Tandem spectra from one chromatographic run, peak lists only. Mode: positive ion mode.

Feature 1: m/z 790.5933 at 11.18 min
175.0744(6)
232.9959(10)
291.1382(7)
349.2112(9)
407.3079(8)
425.3081(2)
465.2238(6)
483.3652(3)
541.3925(3)
605.5909(11)
715.6149(2)
773.5409(100)

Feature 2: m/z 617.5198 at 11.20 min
90.9500(3)
106.8524(4)
109.9849(3)
116.9310(3)
302.2322(22)
308.3684(4)
320.2431(100)
335.3219(3)
338.2545(8)
354.8215(3)
475.3181(4)
480.5205(4)
581.4870(10)
599.5065(4)

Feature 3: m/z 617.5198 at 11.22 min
271.1911(6)
291.0170(4)
320.2556(12)
356.9645(2)
410.2557(3)
456.4258(3)
519.4235(6)
567.2019(3)
569.4202(3)
581.5432(50)
585.6573(4)
599.5137(100)
600.4741(40)
601.5283(5)

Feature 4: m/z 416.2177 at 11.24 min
206.9907(4)
233.0714(12)
234.1003(8)
249.1246(3)
338.2453(7)
354.1348(5)
356.2177(9)
358.3251(2)
360.3478(3)
371.1001(83)
381.2828(5)
397.2209(12)
398.1716(69)
399.2292(100)

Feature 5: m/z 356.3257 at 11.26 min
171.1794(14)
177.0804(8)
227.1082(7)
256.1763(23)
267.0368(9)
269.0244(14)
278.2034(16)
283.1171(19)
299.3236(17)
311.1874(62)
318.3393(50)
338.2628(100)
339.2536(73)
340.4073(10)

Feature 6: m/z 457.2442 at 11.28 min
98.0965(8)
108.8496(6)
156.1380(100)
157.1414(47)
170.1214(5)
224.9283(5)
234.0705(7)
401.4115(6)
409.0391(6)
442.4749(6)
443.6913(7)
452.3053(7)

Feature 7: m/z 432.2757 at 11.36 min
139.9476(3)
201.1479(3)
206.0148(7)
210.0837(8)
227.1961(7)
229.2161(9)
319.9457(5)
320.8918(18)
321.9684(9)
322.9720(8)
349.1351(45)
414.2588(5)
415.2403(100)
416.2715(3)

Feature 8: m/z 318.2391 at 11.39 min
254.2650(1)
258.2412(1)
300.1779(55)
301.1392(5)
318.2429(100)

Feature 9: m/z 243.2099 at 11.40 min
109.1270(7)
119.0787(6)
121.0652(9)
131.0886(19)
133.1686(5)
145.0958(35)
147.1569(12)
149.0777(7)
159.1242(28)
173.0809(100)
187.1665(80)
201.1500(33)
215.1689(21)
225.2228(13)

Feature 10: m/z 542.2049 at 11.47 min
184.0009(11)
197.9910(3)
383.2657(2)
401.3024(5)
479.3296(2)
481.4775(3)
484.4626(4)
497.4254(5)
498.2339(2)
506.2386(2)
507.3909(3)
524.2504(30)
525.2156(100)
526.3500(4)

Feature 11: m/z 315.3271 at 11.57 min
142.1588(16)
143.1622(17)
144.1656(4)
172.1693(11)
173.1729(17)
174.1758(5)
175.0155(1)
315.3274(100)

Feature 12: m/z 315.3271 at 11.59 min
142.0591(82)
143.1103(99)
144.1349(25)
172.1122(67)
173.0720(100)
174.0836(43)
174.9852(8)
184.1493(3)
187.1448(4)
197.1883(3)
259.0999(4)
297.2268(7)

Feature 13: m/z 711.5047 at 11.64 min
313.3155(100)
320.2676(17)
414.2013(35)
613.5854(24)
635.3798(17)
650.9875(18)
653.5057(43)
665.5099(15)
666.6569(15)
667.5979(16)
693.4988(47)
694.4926(19)
695.2928(15)
702.4115(21)

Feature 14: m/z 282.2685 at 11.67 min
170.1257(2)
246.2073(3)
247.1792(41)
264.1264(10)
265.1987(100)

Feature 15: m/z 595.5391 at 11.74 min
91.0223(4)
108.0443(11)
117.0099(100)
128.9535(8)
184.0731(14)
194.1151(6)
211.8588(4)
319.9886(4)
393.0891(6)
471.3243(5)
480.8069(4)
502.1043(9)
510.5517(5)
565.1398(6)

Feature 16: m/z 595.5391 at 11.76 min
422.8650(10)
441.3790(12)
497.4062(7)
510.1851(9)
535.3702(8)
537.3792(10)
539.1814(100)
540.2215(18)
551.0645(13)
565.1475(35)
577.1868(36)
578.2040(28)
586.4706(34)
587.3245(9)

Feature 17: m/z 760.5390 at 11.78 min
175.0573(8)
183.9544(9)
203.0211(6)
233.1204(14)
261.0220(10)
281.0728(4)
291.1609(16)
319.1832(4)
349.2153(11)
407.3271(8)
465.3524(5)
551.3636(4)
742.5583(10)
743.4829(100)

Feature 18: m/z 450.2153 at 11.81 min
240.0386(6)
349.0549(3)
365.1464(3)
387.2350(2)
393.0748(3)
394.1730(5)
405.1302(100)
409.1433(2)
414.4275(3)
415.4730(8)
416.4103(3)
432.4802(29)
433.3306(35)

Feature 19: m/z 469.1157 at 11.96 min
183.9557(100)
185.0763(16)
233.0992(6)
298.3300(7)
409.2280(7)
413.0562(73)
414.1521(11)
423.3145(27)
424.2042(13)
450.2893(80)
451.3009(94)
452.3638(13)
459.5133(13)
460.3546(53)

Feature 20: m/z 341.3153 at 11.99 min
128.9533(83)
131.1545(47)
236.9382(35)
271.9401(42)
279.2334(88)
296.2582(50)
321.0576(43)
324.2256(100)
338.2832(44)

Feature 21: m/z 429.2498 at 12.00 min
98.9841(100)
149.0446(5)
208.9527(49)
318.9211(9)
341.0171(12)
359.0276(14)

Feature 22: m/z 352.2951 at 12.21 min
124.0638(3)
131.0690(3)
193.0647(12)
194.0673(20)
218.8064(3)
226.1906(3)
260.0787(9)
270.2423(11)
277.0851(20)
278.0890(100)
282.1598(3)
283.2354(3)
335.2554(6)
341.0552(3)

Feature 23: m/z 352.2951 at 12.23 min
215.0373(6)
226.1416(5)
236.0792(9)
263.2078(16)
273.0800(5)
277.0049(37)
277.9942(100)
280.1228(20)
289.2677(5)
296.2532(9)
316.2641(5)
320.2157(4)
334.2705(46)
335.2552(16)

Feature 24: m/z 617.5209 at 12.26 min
103.9582(3)
204.9305(4)
227.1167(4)
228.2684(4)
269.7392(4)
302.2316(20)
320.2430(100)
338.2502(5)
510.2855(3)
523.9528(4)
574.9742(3)
581.4890(79)
599.4991(25)
601.7254(4)

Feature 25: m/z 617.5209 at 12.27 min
581.4695(60)
582.2728(3)
599.4893(100)
600.5607(4)
609.0918(2)

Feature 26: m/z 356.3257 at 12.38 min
167.0623(20)
196.1197(15)
279.2215(21)
283.1302(15)
284.3307(36)
286.0377(11)
293.6843(17)
296.3656(31)
297.2638(17)
311.2488(100)
318.1539(44)
321.3699(10)
338.3060(75)
339.2293(56)

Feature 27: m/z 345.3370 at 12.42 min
139.1111(11)
149.0708(13)
172.1566(9)
187.0640(8)
229.1405(8)
232.1289(12)
237.1294(7)
245.2122(12)
281.0036(6)
293.2104(13)
298.1381(38)
313.1827(25)
327.1277(100)
343.1371(8)

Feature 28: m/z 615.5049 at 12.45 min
358.2077(8)
360.1406(10)
509.2875(11)
510.3494(61)
517.5929(17)
527.4030(22)
528.2291(81)
555.3820(8)
579.5825(14)
585.3353(8)
586.1387(9)
597.4679(100)
598.4839(17)
613.5123(9)

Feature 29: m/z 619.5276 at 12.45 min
206.0301(6)
221.8259(5)
303.2356(7)
304.2303(33)
320.2424(14)
321.2446(37)
322.2412(100)
337.9221(6)
407.8193(5)
429.8696(5)
494.0453(5)
557.2119(5)
583.4892(79)
601.4982(31)

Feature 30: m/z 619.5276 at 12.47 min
304.2597(3)
499.2709(2)
556.3502(3)
559.3746(3)
560.3829(3)
574.4092(4)
583.4914(94)
584.4241(4)
599.6791(2)
601.4518(100)
602.3447(5)

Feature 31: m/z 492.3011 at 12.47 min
104.1055(28)
121.9765(22)
146.1097(26)
169.1781(28)
178.0788(28)
184.0731(88)
195.0349(100)
220.8617(27)
227.1065(22)
253.1130(23)
276.1806(28)
290.2521(24)
319.6679(30)
430.4365(29)

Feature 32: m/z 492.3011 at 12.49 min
194.9433(100)
291.7991(15)
320.3090(8)
321.1702(31)
384.7291(23)
391.8718(17)
392.9405(12)
432.2615(18)
447.3488(40)
467.8937(16)
474.2326(73)
475.1736(15)
483.3506(16)
483.9997(14)

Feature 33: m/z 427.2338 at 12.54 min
111.0718(3)
128.9932(17)
141.1684(2)
269.1500(100)
287.1521(24)
342.1970(17)
381.3589(2)
409.3112(5)

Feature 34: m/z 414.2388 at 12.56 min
269.2506(12)
270.2645(12)
313.0924(79)
336.2100(68)
351.2381(18)
352.1960(43)
354.1639(53)
369.0401(75)
370.2960(12)
382.2335(12)
395.3391(23)
396.3043(100)
397.2709(26)
405.8557(15)

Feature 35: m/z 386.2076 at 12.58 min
313.0729(57)
314.1884(15)
341.2258(3)
368.4329(20)
369.1401(100)
369.7463(3)

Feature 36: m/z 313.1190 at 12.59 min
142.1859(11)
159.1604(15)
187.0382(8)
205.1275(2)
215.1212(100)
239.1514(5)
241.2192(17)
253.2231(2)
257.1323(15)
259.1417(4)
295.3128(9)
296.2513(3)

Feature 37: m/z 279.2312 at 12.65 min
109.0782(7)
121.1250(13)
135.1442(8)
137.0844(11)
141.0214(38)
153.1739(11)
173.0709(7)
181.0974(12)
195.0971(11)
219.1759(15)
233.2027(9)
243.2108(28)
261.2594(100)
262.3107(7)

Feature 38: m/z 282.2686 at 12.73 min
226.1756(2)
245.2298(4)
246.1601(4)
247.1954(38)
264.1924(14)
265.2065(100)

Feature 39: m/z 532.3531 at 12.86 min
319.1093(4)
375.1714(100)
431.2341(79)
487.2967(28)
532.3544(5)

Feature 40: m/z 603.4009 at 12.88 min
265.1578(100)
321.3358(27)
326.3347(30)
328.0890(24)
339.3161(27)
433.4379(24)
470.1002(21)
474.3367(29)
483.2461(22)
522.4542(23)
545.3866(76)
568.4638(32)
582.0310(44)
585.3492(45)

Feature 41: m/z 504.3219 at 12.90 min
225.1026(16)
341.1807(19)
342.0947(17)
383.9742(12)
417.2948(10)
419.2812(14)
448.3679(14)
459.1447(14)
468.1807(36)
469.5437(10)
474.1118(15)
477.3151(25)
486.1209(100)
487.4252(56)

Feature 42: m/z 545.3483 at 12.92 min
264.2056(11)
266.0599(19)
447.0304(28)
485.1946(11)
487.3073(15)
489.2222(14)
499.2112(12)
500.4408(9)
501.7826(9)
503.1824(10)
509.2816(15)
526.3908(31)
527.2600(100)
528.1274(26)

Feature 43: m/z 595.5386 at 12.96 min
184.0339(23)
260.2038(20)
339.7890(11)
396.2466(22)
415.2799(38)
441.4495(14)
472.7929(27)
503.2036(20)
512.1512(15)
535.3497(11)
537.3238(28)
577.4075(100)
578.2130(20)
579.1562(13)

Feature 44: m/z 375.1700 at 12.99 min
263.0466(49)
319.1093(100)
375.1718(52)

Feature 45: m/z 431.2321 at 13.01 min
98.9842(100)
133.9824(3)
208.9529(7)
210.9494(3)
263.0464(29)
319.1091(71)
375.1715(45)
431.2336(2)

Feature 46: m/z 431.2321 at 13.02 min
208.8707(2)
318.8833(11)
320.8898(19)
375.1166(100)

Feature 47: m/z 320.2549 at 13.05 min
184.0982(4)
208.0462(4)
236.1567(3)
237.1254(4)
262.9831(40)
263.9963(100)
264.9235(3)
275.1809(6)
285.1997(6)
302.3211(22)
303.2224(20)

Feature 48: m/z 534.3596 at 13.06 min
262.8163(2)
320.1172(3)
321.1172(2)
375.1714(16)
376.1744(74)
377.1777(96)
431.2302(6)
432.2372(42)
433.2409(100)
461.2722(2)
488.3036(4)
489.3030(46)
534.3566(8)

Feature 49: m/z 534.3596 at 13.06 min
432.2128(10)
433.2202(20)
488.3449(23)
489.2809(100)

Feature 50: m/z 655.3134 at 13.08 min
175.0156(13)
181.0261(44)
227.0468(15)
231.0782(6)
239.0470(4)
257.0573(8)
283.1096(26)
313.1202(79)
331.1304(5)
369.1826(65)
487.1287(29)
543.1909(100)
599.2540(35)
655.3155(4)

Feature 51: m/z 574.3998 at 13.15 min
337.3012(9)
389.3489(18)
431.3281(23)
457.3199(10)
487.3019(100)
488.3923(14)
514.3812(11)
516.4258(12)
521.3874(8)
529.4029(44)
538.3627(14)
539.3077(10)
556.4889(48)
557.4269(23)

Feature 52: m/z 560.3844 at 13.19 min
295.1515(7)
416.3752(9)
431.4238(7)
476.3107(9)
487.3944(18)
488.3354(35)
505.3299(11)
515.3190(7)
516.3916(34)
525.3830(38)
526.3079(9)
542.7508(10)
543.5077(100)
544.5479(30)

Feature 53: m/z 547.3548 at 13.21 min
303.3527(17)
376.3396(11)
406.3565(10)
426.3584(19)
487.3153(100)
488.4792(41)
491.3104(15)
502.3356(36)
502.9745(19)
504.2822(15)
511.1996(12)
529.2943(97)
530.5029(77)
538.4196(92)

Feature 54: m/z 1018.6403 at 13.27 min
99.8878(3)
106.8500(4)
166.8369(3)
180.0863(3)
269.2245(3)
531.2607(100)
532.2642(92)
624.0360(3)
632.1245(3)
683.4463(3)
711.6612(4)
892.2279(4)
927.0483(4)
938.7832(4)

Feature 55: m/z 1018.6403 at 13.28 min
362.2939(3)
509.3912(3)
531.3295(100)
532.3328(74)
660.7072(3)
786.7410(3)
818.2313(2)
875.3745(3)
908.6533(4)
932.6357(5)
933.4895(4)
937.5782(2)
1000.7670(8)
1017.0793(9)

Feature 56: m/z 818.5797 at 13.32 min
175.0604(5)
203.0831(5)
233.1171(12)
261.0942(7)
291.1199(8)
319.1844(10)
349.1956(11)
435.3868(4)
465.2713(6)
493.2064(5)
633.6484(30)
773.5067(5)
800.4001(6)
801.5261(100)

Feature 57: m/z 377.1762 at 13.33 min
263.0460(6)
264.0497(22)
265.0518(28)
319.1079(3)
320.1122(34)
321.1149(100)
377.1773(83)

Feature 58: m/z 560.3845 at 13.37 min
265.2054(10)
280.8507(9)
403.2982(12)
419.4946(17)
431.4095(13)
442.3911(11)
487.3173(100)
497.3971(21)
500.2751(12)
515.3413(76)
525.5798(17)
526.2773(14)
542.5934(42)
543.3105(52)

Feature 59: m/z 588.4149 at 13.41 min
487.4054(14)
488.3415(9)
525.3659(19)
531.3746(20)
543.2391(16)
544.3137(15)
545.6122(12)
547.2477(10)
548.2454(11)
552.7233(23)
553.3588(34)
569.5298(27)
570.4678(100)
571.2834(76)

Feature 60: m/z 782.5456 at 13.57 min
183.9969(60)
296.1811(35)
431.1769(40)
487.3637(63)
489.1278(43)
599.5114(27)
684.7277(71)
694.2520(23)
695.3733(53)
723.5594(100)
726.4659(23)
743.1926(33)
764.5475(25)
765.6389(38)

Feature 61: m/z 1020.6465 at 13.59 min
453.1097(14)
531.2449(33)
532.2795(100)
533.3193(60)
621.4710(14)
652.9862(11)
818.2983(11)
903.6392(11)
933.6501(20)
935.4149(10)
1001.7188(20)
1002.8033(29)
1007.1422(18)
1011.6353(14)

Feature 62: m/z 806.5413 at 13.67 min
184.1491(7)
305.0818(5)
349.3443(4)
405.2719(4)
509.3352(4)
590.5707(4)
599.3329(5)
603.5996(5)
719.4404(16)
724.2698(3)
730.3762(4)
762.2092(6)
788.6226(100)
789.3816(6)

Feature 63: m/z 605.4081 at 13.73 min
247.1480(24)
265.2310(100)
267.2585(35)
311.3017(9)
321.2395(14)
475.5117(8)
531.7033(9)
545.2354(8)
547.4384(59)
549.3942(31)
560.3373(8)
562.3609(10)
587.5103(61)
588.5096(11)

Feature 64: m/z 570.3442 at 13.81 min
104.1070(5)
124.9997(2)
184.0732(100)
185.0769(32)
186.0776(18)

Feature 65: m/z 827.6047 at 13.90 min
302.2806(15)
480.5079(14)
531.9552(53)
653.5809(13)
665.3651(14)
707.9677(17)
711.2344(16)
729.5649(28)
740.6042(27)
771.3313(100)
792.7122(11)
802.9935(12)
809.5865(34)
810.2117(11)

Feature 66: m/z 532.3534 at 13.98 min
319.1094(3)
320.1138(3)
375.1716(52)
376.1749(100)
431.2339(27)
432.2375(97)
487.2974(3)
488.3009(36)

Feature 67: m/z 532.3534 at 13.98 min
431.2369(6)
432.2466(20)
487.3511(12)
488.3111(100)

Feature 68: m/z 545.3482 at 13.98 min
123.1020(8)
153.1343(8)
184.1194(87)
185.1414(15)
332.1354(7)
371.2672(14)
402.6636(19)
447.3306(24)
463.2847(24)
495.5412(20)
500.5797(11)
526.3942(100)
527.5241(34)
528.3821(36)

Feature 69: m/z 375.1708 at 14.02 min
263.0467(49)
319.1093(100)
375.1718(55)

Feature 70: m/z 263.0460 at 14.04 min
98.9318(9)
118.9930(8)
121.1385(16)
135.0792(12)
137.0920(13)
149.1904(10)
175.1801(8)
199.1555(10)
203.0182(20)
205.1815(16)
217.0504(10)
221.1324(34)
245.1975(100)
245.8593(9)

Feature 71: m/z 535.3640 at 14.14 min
116.1083(2)
263.0366(3)
321.1147(4)
322.1223(3)
375.1681(5)
376.1754(33)
377.1778(93)
378.1806(77)
432.2371(12)
433.2408(55)
434.2435(100)
489.3057(6)
490.3054(41)
535.3632(11)

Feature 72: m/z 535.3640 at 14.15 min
432.2271(2)
433.2065(8)
434.2938(16)
489.3505(19)
490.2852(100)
491.2786(3)
526.8306(5)

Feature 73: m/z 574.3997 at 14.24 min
335.4039(5)
389.3282(100)
403.3031(11)
431.2387(8)
487.2870(59)
511.3302(8)
515.4170(7)
516.3221(10)
528.1176(5)
529.4044(57)
539.2516(6)
556.1478(43)
557.3849(10)
565.1870(9)

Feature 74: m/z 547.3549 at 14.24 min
133.0852(5)
184.0731(100)
185.0767(45)
186.0775(56)
187.0805(12)
212.8059(2)
248.2050(3)
271.1318(3)
281.7286(3)
292.2362(3)
296.0240(3)
334.1264(3)
375.1590(10)

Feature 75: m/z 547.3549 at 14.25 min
163.9269(9)
183.9600(48)
185.0706(31)
186.0392(20)
186.9533(11)
252.0750(5)
407.1812(10)
426.2654(5)
487.3128(25)
488.3851(12)
505.2906(85)
525.7837(5)
529.3640(100)
530.3544(91)

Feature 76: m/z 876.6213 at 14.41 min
203.1297(14)
233.1516(15)
261.1593(19)
291.1646(15)
319.1927(12)
349.2067(9)
377.1345(8)
407.2418(9)
425.2211(4)
435.0926(9)
465.1790(10)
523.5217(6)
858.5392(16)
859.5670(100)

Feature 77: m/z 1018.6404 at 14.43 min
708.0385(38)
717.5656(37)
774.9927(100)
929.4833(37)
957.3721(61)
958.3678(38)
962.6572(62)
974.8362(62)
996.6595(53)
999.6874(38)
1000.4741(51)
1001.4427(55)
1004.1567(59)
1008.7452(50)

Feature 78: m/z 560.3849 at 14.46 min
300.2629(19)
306.2219(32)
376.3543(19)
419.2848(25)
425.2903(24)
431.2406(20)
487.3236(45)
497.3867(45)
501.9859(17)
515.3002(100)
529.3165(17)
538.4308(19)
542.2263(69)
543.2700(81)

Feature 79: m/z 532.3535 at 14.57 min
319.1096(4)
375.1718(100)
431.2345(80)
487.2971(30)
532.3549(5)

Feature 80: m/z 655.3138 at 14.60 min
181.0258(10)
227.0468(3)
231.0773(2)
283.1092(10)
313.1198(29)
369.1821(46)
487.1277(12)
509.2046(4)
543.1901(100)
570.2559(21)
599.2532(98)
655.3153(30)

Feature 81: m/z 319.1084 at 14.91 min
263.0465(100)
319.1093(36)

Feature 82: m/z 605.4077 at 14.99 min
149.0422(6)
247.1760(15)
249.2708(6)
265.1964(57)
267.2852(12)
294.1709(8)
544.1542(16)
545.2681(12)
546.5322(8)
547.3611(100)
549.1506(9)
562.3976(6)
587.4791(32)
588.6003(10)

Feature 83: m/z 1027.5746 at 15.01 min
361.2248(15)
385.3400(26)
502.2553(49)
508.2249(8)
524.1635(2)
525.2944(4)
526.2815(100)
687.2833(4)
965.5356(4)
966.5074(11)
991.4646(2)

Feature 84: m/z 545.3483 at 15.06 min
104.1070(53)
105.1103(17)
121.0647(5)
124.9372(12)
124.9996(5)
133.0853(5)
167.9795(40)
184.0732(100)
185.0768(29)
185.9901(20)
186.0776(16)
247.2069(5)
485.2035(31)
503.2170(14)

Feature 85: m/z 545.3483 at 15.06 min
167.9877(2)
184.0057(18)
185.0871(2)
186.0502(4)
208.1034(4)
485.2073(100)
486.2307(3)
487.3809(3)
527.5208(3)
528.2983(50)
529.3558(28)

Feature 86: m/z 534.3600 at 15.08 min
320.1114(3)
321.1137(2)
375.1696(18)
376.1746(74)
377.1776(95)
431.2357(4)
432.2378(40)
433.2406(100)
488.2995(4)
489.3029(45)
534.3588(9)

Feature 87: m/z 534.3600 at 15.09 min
432.2532(9)
433.2131(18)
488.2901(17)
489.2869(100)

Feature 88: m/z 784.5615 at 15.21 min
263.3154(4)
281.3246(2)
298.2153(65)
451.2887(3)
487.4321(11)
592.9500(5)
643.3850(2)
686.3899(2)
698.3365(2)
710.3525(2)
728.5684(100)
729.6140(2)
765.8796(7)
766.6041(52)

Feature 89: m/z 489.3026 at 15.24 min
117.8717(4)
263.0365(5)
303.0713(4)
319.1089(5)
320.1134(20)
321.1151(17)
341.2624(4)
375.1682(11)
376.1752(59)
377.1774(100)
385.7193(3)
428.0385(4)
433.2395(13)
456.4605(5)

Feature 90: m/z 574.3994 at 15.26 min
389.2946(100)
402.4724(2)
403.1920(3)
431.2415(6)
432.3432(2)
433.2510(2)
477.3662(6)
486.3899(2)
487.3101(46)
488.3163(5)
529.3057(20)
531.4999(2)
555.7811(4)
556.3994(18)

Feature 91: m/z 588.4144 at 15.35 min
447.1436(11)
489.1715(20)
492.3632(14)
514.2290(13)
526.2460(17)
527.1780(29)
528.1198(13)
531.1974(19)
545.3185(14)
552.3969(31)
553.5356(20)
570.4782(100)
571.5813(17)
579.6569(18)

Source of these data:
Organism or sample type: Mus musculus
MS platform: LTQ Orbitrap Velos
Sample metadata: method: LC-MS/MS lipidomics, positive mode, C18 150 mm; strain: C57BL/6J; time: 6 days; extract: MPLEx chloroform/methanol, lipid phase; material: brain cortex; treatment: West Nile virus E218A mutant
Study: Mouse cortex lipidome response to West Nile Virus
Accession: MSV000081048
